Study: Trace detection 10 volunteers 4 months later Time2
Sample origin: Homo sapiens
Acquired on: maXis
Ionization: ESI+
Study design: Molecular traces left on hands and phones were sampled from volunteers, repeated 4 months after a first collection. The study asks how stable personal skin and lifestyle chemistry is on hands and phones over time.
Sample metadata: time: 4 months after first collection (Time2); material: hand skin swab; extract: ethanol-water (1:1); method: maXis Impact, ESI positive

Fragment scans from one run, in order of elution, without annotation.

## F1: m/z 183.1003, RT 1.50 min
strong (>30%): 183.0986
medium (5-30%): 86.0600 97.9677 99.9662 106.0721 141.9554 159.9712 174.0602
weak (<5%): 84.0812 85.0365 113.9680 117.9779 125.9878 133.0597 141.9810 142.0142 143.9633 165.0912

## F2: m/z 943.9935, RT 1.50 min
strong (>30%): 944.0010
medium (5-30%): 157.0870 351.1786 383.1239 480.4813 497.3970 521.0770 571.8392 598.0026 643.6256 687.2842 746.0869 748.4371 778.0272 790.9788 940.9390 940.9818 941.4946

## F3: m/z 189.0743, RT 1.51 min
strong (>30%): 118.0654 144.0772 146.0590 147.0639 155.0631 189.0759
medium (5-30%): 93.0326 125.9880 130.9697 143.9943 145.0866 146.9540 157.0322 158.0614 160.0719 171.9855 175.1121 179.0475

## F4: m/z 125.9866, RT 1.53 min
strong (>30%): 84.9607 98.9599 106.9614 112.9800 115.0071 116.9705

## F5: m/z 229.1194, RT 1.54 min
strong (>30%): 118.0873 229.1214
medium (5-30%): 84.0429 105.0333 115.0990 119.9794 145.9546 163.9436 175.1200 182.0990 183.1111 183.1721 186.1144 187.9707 203.0365 204.9638 211.1031 226.9863

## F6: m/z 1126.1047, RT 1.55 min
strong (>30%): 188.0715 205.0974 922.0079
medium (5-30%): 132.0789 177.9971 188.0990 189.0744 190.0941 206.1047 249.0706 607.9869 621.0012 770.6339 773.9468 822.9226 850.9264 861.5778 923.0062

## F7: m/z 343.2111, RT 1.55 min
strong (>30%): 183.0992
medium (5-30%): 105.0313 114.0921 132.0903 184.0992 185.1085 206.9345 209.0757 241.9856 251.1500 267.0895 282.2473 286.0281 297.1164 300.1636 321.1835 324.2259 336.8716

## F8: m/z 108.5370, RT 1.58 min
strong (>30%): 86.5055 89.5077 97.0115 97.5159 98.4833 98.5136 105.5010 106.5214

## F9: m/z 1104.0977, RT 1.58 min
strong (>30%): 183.0995
medium (5-30%): 171.0381 184.1037 187.0877 380.9416 389.1307 482.2104 534.9517 561.0114 640.2975 685.4072 763.9029 838.9111 922.0004 943.9971 982.9724 996.9739 1039.9319

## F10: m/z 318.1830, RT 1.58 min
strong (>30%): 157.0818 188.0688 189.0743 206.1008 295.0754
medium (5-30%): 134.1109 141.0600 157.1095 171.1136 173.1293 181.0691 187.0750 205.0976 225.0922 255.0635 259.1609 266.9106 282.0535

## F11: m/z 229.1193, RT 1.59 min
strong (>30%): 118.0875 183.1146 229.1177
medium (5-30%): 97.9941 101.9664 116.0716 118.9651 142.9668 153.1385 157.1070 158.9584 184.1203 186.9561 190.0667 205.0236 211.0603 211.1036 216.1475

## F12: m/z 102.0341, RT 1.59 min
strong (>30%): 79.0174 88.0237
medium (5-30%): 79.0755 84.9592 89.0244 91.0260 97.0275 97.1193 97.8641 99.0232 100.0318
weak (<5%): 82.9426

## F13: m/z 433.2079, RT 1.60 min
strong (>30%): 188.0727 205.1008 297.2983
medium (5-30%): 125.1036 134.0510 189.0802 205.0521 235.0901 260.1005 290.8616 294.9044 313.2014 321.2441 349.4316 379.1104 388.2832 430.8331 431.2380

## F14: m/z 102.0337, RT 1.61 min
strong (>30%): 79.0167 88.0237 97.0292
medium (5-30%): 78.8845 84.9602 91.0291 100.0160 100.0359
weak (<5%): 94.0355

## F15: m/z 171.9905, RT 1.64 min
strong (>30%): 88.0143 97.9863 98.0573 106.0251 114.0938 116.0727 118.0105 122.0001 125.9869 131.9282 132.0058 132.0448 138.0462 141.0531 149.9367 150.0105 154.9271 160.0797

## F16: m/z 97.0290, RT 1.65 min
strong (>30%): 96.0164 96.9959 97.0312 97.0637

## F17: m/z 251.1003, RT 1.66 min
strong (>30%): 136.0736 205.0722 251.1011
medium (5-30%): 110.0608 117.0933 126.0962 132.9611 134.9350 142.0546 180.9728 192.9365 193.0886 193.7834 209.0212 219.1130 224.0485 227.9619 233.0776

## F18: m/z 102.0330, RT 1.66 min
strong (>30%): 88.0224
medium (5-30%): 79.0199 82.0227 84.9596 100.0359

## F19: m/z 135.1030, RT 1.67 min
strong (>30%): 82.0119 115.9654 117.0917 125.0458

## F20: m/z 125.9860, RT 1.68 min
strong (>30%): 84.9598 97.1075
medium (5-30%): 78.9941 93.0211 109.0650 110.9835 115.0434 117.0738

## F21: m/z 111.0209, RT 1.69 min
strong (>30%): 88.0263 93.0019 97.0095 99.0133 102.0319 106.0249

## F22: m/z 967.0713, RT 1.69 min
strong (>30%): 250.1134 271.1149 321.9336 337.1711 339.9432 368.8001 395.1764 430.9404 443.9940 508.7303 580.8932 595.8339 664.8215 793.0653 812.6270 822.5058 922.0010 923.0246

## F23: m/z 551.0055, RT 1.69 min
strong (>30%): 115.9626 229.9191 273.1011 311.0320 339.9432 342.9146 436.1161 510.0285 518.9984 527.9935 528.4124 529.4778 536.9892 539.4954 539.9762 540.4897 540.5220 545.9446

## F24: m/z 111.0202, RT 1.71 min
strong (>30%): 76.9206 79.0200 87.0042 88.0039 88.0243 91.0317 96.0104 97.0095 97.0252 99.0113 100.0324 100.9596 106.0167 108.9674 109.0131
medium (5-30%): 99.9622 102.1047

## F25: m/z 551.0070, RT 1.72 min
strong (>30%): 136.0748 265.0314 320.9232 333.9994 342.9331 384.9258 395.4812 433.9395 515.9924 519.0167 520.5095 526.9890 527.4751 528.4903 529.0046 538.5049 539.4927 541.4990

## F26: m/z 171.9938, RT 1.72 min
strong (>30%): 84.9595 90.9008 96.0923 113.9446 114.0955 125.9889 127.9715 130.0090 131.0016 132.0049 143.9991 145.0111 149.0751 150.0097 153.0499 155.1068 161.0681 162.0445

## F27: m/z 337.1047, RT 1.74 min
strong (>30%): 151.0524 199.0578 207.8547 225.1043 257.1498 257.2520 297.0755 297.9303 332.3648 337.1037
medium (5-30%): 98.9738 164.9201 203.1104 295.2329 297.1098 313.2122 334.8767 335.1207

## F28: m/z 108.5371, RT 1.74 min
strong (>30%): 98.5127 100.5062 108.5337
medium (5-30%): 86.6686 89.5077 94.3890 96.4928 97.5101 100.1315
weak (<5%): 78.3745

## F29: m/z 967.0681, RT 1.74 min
strong (>30%): 678.4695 922.0193
medium (5-30%): 229.9163 248.9158 323.0161 341.9242 392.1047 469.4649 614.0087 634.1839 704.3463 774.4569 789.6005 803.9876 823.1345 917.1729 922.9809 923.9963

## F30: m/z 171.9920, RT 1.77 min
strong (>30%): 84.9613 87.9331 102.9693 108.9612 113.0796 114.0956 125.9891 128.0211 129.0590 130.0149 132.0067 135.9472 148.0176 150.0110 152.0938 153.0870 162.0066 168.0426
